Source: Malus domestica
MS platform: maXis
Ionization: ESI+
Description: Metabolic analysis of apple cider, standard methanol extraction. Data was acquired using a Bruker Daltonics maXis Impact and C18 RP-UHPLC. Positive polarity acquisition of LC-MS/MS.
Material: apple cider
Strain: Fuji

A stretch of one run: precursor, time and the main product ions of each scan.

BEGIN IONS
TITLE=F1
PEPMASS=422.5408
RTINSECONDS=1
131.0013 95
149.0135 100
167.0228 42
221.0334 20
226.9771 12
END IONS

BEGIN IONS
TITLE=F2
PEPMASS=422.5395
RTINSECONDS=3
112.9917 10
131.0009 67
149.0117 100
167.0228 43
203.0138 10
231.0139 9
393.9661 9
END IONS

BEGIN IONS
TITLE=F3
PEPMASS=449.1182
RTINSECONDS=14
98.9742 9
116.9858 4
134.9963 3
143.0023 4
155.0036 4
158.9977 8
161.0134 9
173.0122 4
177.0080 8
179.0237 9
191.0243 5
197.0333 7
221.0336 24
239.0446 100
240.0477 5
241.0425 3
257.0553 55
258.0594 5
267.0394 60
268.0420 5
268.9832 68
269.9901 3
270.9672 4
285.0489 15
403.1138 73
404.1162 9
END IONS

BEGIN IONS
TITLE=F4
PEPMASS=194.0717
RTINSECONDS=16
69.0317 8
88.0255 7
96.0228 12
97.0119 10
101.0068 45
103.0299 11
111.0273 13
112.0350 13
113.0085 14
115.0247 15
117.0217 7
119.0182 100
120.0197 13
121.0183 13
121.0407 10
127.0235 11
131.0185 24
133.0340 35
134.0375 8
135.0331 7
137.0288 27
139.0235 21
143.0185 43
145.0338 38
149.0309 14
151.0447 15
157.0347 39
161.0297 43
162.0319 9
163.0451 14
169.0350 9
173.0287 11
175.0450 31
176.0470 13
177.0446 8
187.0468 12
END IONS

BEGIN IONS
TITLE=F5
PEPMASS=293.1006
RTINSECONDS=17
98.9741 6
107.0173 3
111.0197 6
116.9851 4
119.0179 4
120.0254 16
128.0227 3
129.0308 29
132.0255 3
134.0232 6
138.0360 19
141.0316 7
143.0278 3
147.0319 7
148.0395 5
150.0364 12
156.0367 27
157.0424 4
161.0132 3
162.0369 6
163.0435 4
165.0422 11
171.0420 16
177.0065 3
184.0495 5
193.0556 17
202.0609 100
203.0626 4
221.0349 5
239.0449 12
257.0548 5
END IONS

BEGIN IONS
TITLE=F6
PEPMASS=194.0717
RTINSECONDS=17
82.9961 9
90.0226 8
97.0305 8
98.9749 10
101.0077 57
102.0079 8
103.0062 9
103.0283 13
112.0354 12
113.0082 17
115.0241 14
119.0182 100
120.0182 9
121.0160 14
121.0380 11
127.0228 10
131.0186 39
133.0347 44
137.0292 34
139.0249 24
143.0189 43
145.0336 34
149.0303 17
151.0447 13
155.0181 9
157.0346 48
158.0349 10
159.0319 13
161.0304 55
163.0285 10
163.0452 17
169.0358 10
173.0288 17
175.0456 39
176.0485 8
187.0449 12
END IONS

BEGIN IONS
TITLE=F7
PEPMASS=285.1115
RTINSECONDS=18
103.0307 5
111.0281 7
112.0342 4
119.0187 4
120.0324 4
121.0390 6
124.0369 10
126.0335 5
129.0310 4
129.0538 4
130.0445 5
133.0417 14
139.0425 10
140.0482 4
142.0472 10
143.0195 5
145.0349 4
148.0475 16
154.0476 4
155.0541 4
157.0373 9
157.0502 9
161.0302 8
163.0523 13
175.0454 9
176.0602 4
185.0666 18
187.0463 4
194.0720 100
195.0717 16
202.0602 6
205.0563 11
223.0670 27
224.0693 5
225.0657 4
241.0771 11
END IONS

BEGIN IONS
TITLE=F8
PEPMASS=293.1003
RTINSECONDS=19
98.0114 3
98.9744 6
107.0176 4
111.0198 7
113.0167 3
116.9857 5
119.0174 7
120.0255 19
126.0248 4
129.0305 31
132.0259 4
134.0233 6
138.0355 21
141.0310 9
147.0317 10
148.0399 3
150.0361 11
156.0366 27
157.0388 4
158.9969 4
162.0370 4
163.0449 4
165.0424 11
171.0421 15
175.0446 4
177.0063 4
184.0503 4
193.0561 18
202.0607 100
203.0609 3
221.0333 5
223.0674 3
239.0441 12
257.0548 6
END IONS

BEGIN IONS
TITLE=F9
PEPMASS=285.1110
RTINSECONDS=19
102.0237 8
103.0323 8
111.0278 15
119.0182 6
120.0280 7
121.0398 10
124.0368 14
126.0322 7
129.0314 11
129.0522 9
130.0428 9
133.0420 24
137.0439 6
138.0367 10
139.0417 11
142.0466 14
145.0363 9
148.0465 17
154.0481 7
156.0643 6
157.0366 13
157.0516 15
161.0294 10
163.0538 11
175.0444 9
176.0605 11
185.0658 22
194.0709 100
195.0715 19
196.0431 6
202.0600 21
205.0565 9
223.0682 29
224.0653 6
239.0420 7
241.0786 16
END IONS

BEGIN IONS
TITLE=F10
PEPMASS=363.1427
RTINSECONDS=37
86.0330 15
107.0452 6
111.0557 6
123.0433 5
138.0369 7
147.0414 6
148.0415 5
167.0197 6
177.0208 7
191.0209 11
201.0091 5
202.0574 10
203.0249 5
205.0698 5
209.0361 7
231.0840 4
232.1063 8
237.0303 8
239.0492 5
255.0399 7
260.1045 34
276.0973 6
278.1147 43
279.1160 9
304.0497 8
304.0941 100
305.0963 15
END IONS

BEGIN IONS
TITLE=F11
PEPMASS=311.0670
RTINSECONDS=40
98.9752 6
107.0484 10
116.9630 7
116.9844 5
131.0011 17
134.9702 6
137.0219 4
146.9741 6
149.0129 27
158.9956 6
164.9843 100
165.0449 7
165.9871 13
166.9870 4
167.0238 15
175.0288 7
183.0222 5
187.0412 4
191.0020 13
191.0435 7
193.0100 5
193.0377 6
203.0214 6
209.0015 5
237.0290 6
237.0644 4
239.0444 20
257.0589 4
END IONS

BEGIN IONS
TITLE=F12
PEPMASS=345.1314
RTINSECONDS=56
123.0432 12
132.0432 33
134.0602 6
150.0528 7
151.0405 28
151.0621 14
165.0563 9
185.1155 7
194.0693 8
231.0791 9
232.1053 12
242.0914 16
246.9840 5
257.1036 7
259.1205 32
277.1313 14
284.1182 43
285.1159 5
302.1258 49
303.1326 9
327.1201 34
328.1251 7
345.1314 100
END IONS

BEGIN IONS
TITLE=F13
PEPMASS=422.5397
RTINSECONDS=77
112.9897 13
116.9845 13
131.0011 59
149.0116 100
167.0239 63
221.0330 15
415.9755 12
END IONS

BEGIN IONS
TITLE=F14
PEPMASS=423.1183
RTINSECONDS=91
131.0014 5
149.0123 5
167.0225 3
185.0128 14
193.0042 4
203.0232 46
204.0271 3
221.0342 100
222.0368 8
239.0454 18
249.0295 7
254.9957 3
267.0403 5
277.0606 69
278.0639 8
295.0722 5
331.0711 8
349.0836 5
END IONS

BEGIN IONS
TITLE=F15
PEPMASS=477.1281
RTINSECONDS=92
123.0436 9
164.9839 3
165.0541 6
185.0121 13
193.0047 4
201.0417 3
202.0417 9
203.0233 45
204.0272 3
211.0453 5
221.0338 100
222.0381 6
239.0436 23
257.0337 8
303.0391 3
311.0227 3
329.0320 6
331.0709 34
332.0738 6
349.0812 19
350.0846 4
END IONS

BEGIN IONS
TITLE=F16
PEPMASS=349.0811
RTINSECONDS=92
100.9674 26
101.0219 63
106.0095 14
115.0155 13
116.9627 23
118.9781 39
121.0135 10
123.0434 43
129.0540 18
134.0226 13
134.9738 20
136.9880 19
138.0127 12
138.0255 12
142.0201 12
146.9715 11
147.0129 100
156.0180 90
156.9576 14
161.0291 47
162.9700 11
165.0526 11
170.0326 38
174.9676 35
175.0036 59
175.0446 23
177.0221 15
179.0302 13
185.0117 12
193.0046 33
203.0238 51
218.9954 29
221.0336 90
239.0434 25
257.0304 11
331.0694 11
END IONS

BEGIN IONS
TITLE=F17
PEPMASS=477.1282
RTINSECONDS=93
123.0433 8
164.9852 4
165.0541 5
185.0126 15
193.0027 4
201.0414 3
202.0416 8
203.0231 43
204.0272 3
211.0455 4
221.0337 100
222.0371 9
239.0442 21
254.9964 3
257.0339 9
329.0317 5
331.0711 33
332.0744 5
349.0810 18
END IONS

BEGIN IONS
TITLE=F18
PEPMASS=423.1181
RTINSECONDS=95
131.0015 4
149.0121 4
167.0228 4
185.0128 12
193.0024 6
203.0231 47
204.0263 3
221.0340 100
222.0375 7
223.0359 3
239.0439 24
249.0280 8
254.9968 3
267.0405 5
277.0599 76
278.0646 7
295.0695 3
331.0708 8
349.0807 4
END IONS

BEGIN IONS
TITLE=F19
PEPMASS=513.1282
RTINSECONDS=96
185.0135 12
203.0230 45
221.0337 100
222.0367 6
239.0435 18
277.0613 11
303.0383 4
311.0220 5
329.0340 11
331.0708 33
332.0750 6
349.0816 19
367.0763 3
END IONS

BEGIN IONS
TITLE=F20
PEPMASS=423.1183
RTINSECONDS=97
131.0010 4
149.0122 7
167.0235 4
174.9945 3
185.0128 14
193.0023 3
203.0234 48
204.0278 3
221.0338 100
222.0362 7
239.0435 23
249.0290 8
254.9978 4
267.0379 4
277.0605 67
278.0651 6
331.0724 7
349.0833 3
END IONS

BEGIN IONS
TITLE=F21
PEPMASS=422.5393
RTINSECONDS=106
98.9739 6
131.0011 20
149.0139 21
167.0230 13
174.9945 6
185.0132 15
193.0013 5
203.0237 35
221.0341 100
239.0439 20
249.0278 10
249.0727 11
259.0132 4
277.0605 70
278.0651 6
295.0645 11
317.0565 4
331.0710 12
331.9544 4
END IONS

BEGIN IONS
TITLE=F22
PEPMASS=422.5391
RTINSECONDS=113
131.0026 30
149.0114 39
167.0218 33
177.0468 10
185.0131 35
193.0034 10
203.0238 71
221.0332 100
239.0436 35
240.0480 11
243.0839 21
249.0299 15
277.0592 86
278.0603 10
279.0663 10
288.9837 8
295.0608 9
331.0662 13
END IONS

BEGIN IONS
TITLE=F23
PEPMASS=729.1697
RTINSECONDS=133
163.0396 14
203.0363 5
217.0803 7
218.0857 4
295.0579 21
296.0643 10
297.0711 6
313.0719 6
363.0502 7
377.0847 11
415.0443 6
537.0903 5
555.1100 11
622.0319 6
665.1580 6
683.1553 8
693.1393 7
711.1549 12
712.1575 7
729.1674 100
END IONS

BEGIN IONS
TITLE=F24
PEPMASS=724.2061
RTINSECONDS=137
269.0862 8
295.0611 100
296.0652 20
313.0711 19
314.0737 6
395.1310 3
515.1172 3
683.1567 3
711.1571 4
END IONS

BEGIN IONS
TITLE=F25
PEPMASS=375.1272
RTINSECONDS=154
135.0431 2
145.0292 3
159.1034 2
162.9993 4
163.0393 17
164.0413 7
167.0218 2
177.0425 2
191.0226 3
195.0545 6
199.0962 20
200.0987 3
205.0053 2
215.0550 2
241.1028 3
261.0324 2
303.0751 6
329.1244 2
359.0774 2
373.1805 2
375.1279 100
END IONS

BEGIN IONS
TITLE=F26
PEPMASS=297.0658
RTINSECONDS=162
95.0837 16
98.9747 32
103.0559 6
110.9741 7
112.9875 5
116.9856 17
123.0800 8
128.9855 9
131.0007 52
134.9964 11
147.1164 21
149.0135 51
151.0764 14
158.9971 15
159.0097 15
161.0956 5
161.1334 10
167.0234 32
174.1077 7
177.0224 62
179.0294 5
189.1271 5
190.1316 6
195.0333 100
196.0379 10
205.0205 8
207.1395 8
213.0444 15
218.0473 5
221.0598 5
223.0282 19
241.0398 22
265.0359 5
281.1068 6
END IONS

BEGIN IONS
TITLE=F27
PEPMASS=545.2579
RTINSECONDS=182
123.0866 3
295.0614 3
323.0584 4
542.2278 7
543.1848 5
543.2420 34
545.2557 100
END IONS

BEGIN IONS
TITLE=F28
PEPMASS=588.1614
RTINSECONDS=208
73.0257 14
107.0484 41
115.0365 7
127.0385 9
133.0471 7
145.0499 8
159.0008 10
169.0487 9
177.0060 17
185.0159 7
201.0073 7
203.0294 11
219.0191 34
237.0298 8
238.0528 19
245.0313 9
247.0543 10
275.0493 7
275.0912 31
276.0950 10
297.0732 12
304.0707 61
317.0854 100
331.0509 25
332.0511 7
333.0516 7
349.0611 41
350.0636 9
351.0575 13
373.0556 11
409.1619 7
443.1184 18
459.1252 15
541.1982 6
585.2144 13
END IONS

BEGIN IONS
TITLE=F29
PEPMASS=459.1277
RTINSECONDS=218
85.0272 9
97.0273 6
107.0483 14
169.0516 4
219.0160 3
238.0511 7
243.0196 3
247.0562 6
261.0293 4
275.0916 4
297.0746 13
313.0394 20
314.0413 4
331.0504 100
332.0517 19
333.0472 3
349.0604 100
350.0641 22
351.0643 4
353.0581 4
373.0636 6
391.0738 5
459.1285 55
END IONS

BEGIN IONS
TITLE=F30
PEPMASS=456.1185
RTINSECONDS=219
69.0323 3
85.0264 6
97.0272 6
107.0485 20
127.0381 10
145.0490 3
169.0502 6
238.0522 6
243.0203 6
247.0542 7
275.0929 8
295.0338 3
297.0741 9
307.0517 3
313.0403 20
314.0427 3
331.0497 95
332.0530 19
349.0598 100
350.0635 14
351.0625 6
391.0682 5
END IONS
